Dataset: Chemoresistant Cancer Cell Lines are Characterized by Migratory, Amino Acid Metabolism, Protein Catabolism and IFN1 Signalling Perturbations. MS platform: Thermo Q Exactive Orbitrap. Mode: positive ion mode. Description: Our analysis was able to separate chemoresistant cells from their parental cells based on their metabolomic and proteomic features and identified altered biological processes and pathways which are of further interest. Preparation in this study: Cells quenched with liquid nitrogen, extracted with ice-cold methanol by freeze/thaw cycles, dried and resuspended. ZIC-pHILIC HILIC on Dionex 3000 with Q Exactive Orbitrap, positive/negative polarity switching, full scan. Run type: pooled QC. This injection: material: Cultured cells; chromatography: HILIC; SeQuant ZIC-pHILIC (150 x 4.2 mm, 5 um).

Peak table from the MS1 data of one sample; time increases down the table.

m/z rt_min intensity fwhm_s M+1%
618.1988 18.70 9.9e5 36 -
777.2606 18.71 1.1e6 8 -
841.7846 18.71 9.3e5 11 -
268.9460 18.73 2.2e6 12 -
306.9020 18.74 1.1e6 11 -
194.8769 18.74 1.1e6 15 -
210.0609 18.76 1.9e6 13 -
212.8972 18.77 1.0e6 172 -
350.7542 18.79 1.0e6 12 -
618.0727 18.79 8.7e5 6 -
146.9920 18.80 1.0e6 119 -
212.8424 18.82 4.9e6 12 -
310.8096 18.82 1.1e6 7 -
196.8845 18.82 9.3e5 48 -
176.8831 18.82 8.6e5 10 -
224.1281 18.83 2.7e6 327 -
268.8086 18.83 1.9e6 14 -
137.0518 18.83 1.9e6 12 -
214.8402 18.83 1.2e6 12 -
424.1022 18.83 1.0e6 15 -
145.0282 18.83 8.7e5 62 -
196.8685 18.85 8.1e5 12 -
137.0888 18.86 1.7e6 12 -
145.0009 18.86 1.6e6 5 -
137.0270 18.88 8.0e5 18 -
841.9496 18.92 8.4e5 9 -
918.3084 18.95 1.3e6 8 -
841.7813 18.95 1.0e6 11 -
306.0932 18.97 9.4e5 15 -
265.1117 18.98 4.2e6 310 -
236.9171 18.98 3.5e6 225 -
144.9918 18.98 2.0e6 201 -
841.8662 19.04 9.6e5 14 -
714.7256 19.06 8.9e5 11 -
706.2255 19.06 8.4e5 15 -
276.1958 19.09 1.2e6 54 -
147.9776 19.09 1.1e6 228 -
144.9941 19.11 2.5e6 247 -
455.3495 19.12 1.9e6 259 -
841.6975 19.12 8.4e5 7 -
281.8206 19.12 8.4e5 53 -
123.9645 19.14 2.3e6 303 -
323.8503 19.14 1.2e6 84 -
325.8488 19.15 1.4e6 152 -
137.0566 19.15 1.0e6 25 -
205.1548 19.20 4.4e6 26 -
145.9794 19.21 2.3e6 280 -
144.9657 19.21 1.0e6 13 -
137.0532 19.24 1.6e6 6 -
137.0922 19.24 1.2e6 6 -
144.9614 19.26 2.0e6 8 -
145.0057 19.26 1.2e6 6 -
697.5396 19.26 9.6e5 94 -
777.1086 19.27 1.5e6 12 -
276.7277 19.29 1.7e6 76 -
144.9727 19.32 1.9e6 99 -
779.6075 19.33 1.2e6 9 -
137.0886 19.33 9.3e5 9 -
137.0504 19.33 9.0e5 5 -
714.8082 19.41 1.5e6 36 -
659.7482 19.43 1.4e6 6 -
659.9802 19.44 1.2e6 3 -
144.9648 19.46 9.9e5 17 -
918.2155 19.46 8.7e5 7 -
145.0053 19.47 9.7e5 30 -
777.0309 19.47 8.1e5 11 -
659.8253 19.49 2.0e6 7 -
714.5589 19.49 1.3e6 16 -
106.0865 19.49 1.3e6 143 -
617.8225 19.49 1.2e6 5 -
260.1969 19.49 1.2e6 17 -
841.8675 19.50 8.2e5 20 -
94.9297 19.52 2.9e6 5 -
841.7834 19.52 1.7e6 5 -
397.1648 19.52 1.6e6 63 -
145.0297 19.52 8.7e5 11 -
659.6699 19.55 9.2e5 15 -
777.3386 19.56 8.3e5 8 -
349.2645 19.59 1.2e6 76 -
714.4753 19.59 1.1e6 12 141
659.9808 19.59 1.0e6 6 -
779.6096 19.61 8.8e5 14 -
779.8819 19.64 8.0e5 4 -
598.0684 19.65 3.2e6 13 22
918.3991 19.65 1.3e6 11 -
374.2366 19.67 2.3e6 216 -
714.6427 19.67 1.7e6 18 -
918.3092 19.67 1.1e6 8 -
145.0012 19.69 1.4e6 5 -
144.9667 19.69 1.4e6 23 -
612.9094 19.69 7.9e5 13 -
841.6975 19.70 1.6e6 6 -
599.4018 19.70 1.5e6 118 -
144.9649 19.70 1.2e6 36 -
659.9013 19.70 9.9e5 17 -
779.5178 19.70 9.5e5 24 -
612.6228 19.70 8.0e5 5 -
841.8672 19.72 1.6e6 6 -
681.5163 19.72 1.2e6 199 -
618.3236 19.72 9.7e5 17 -
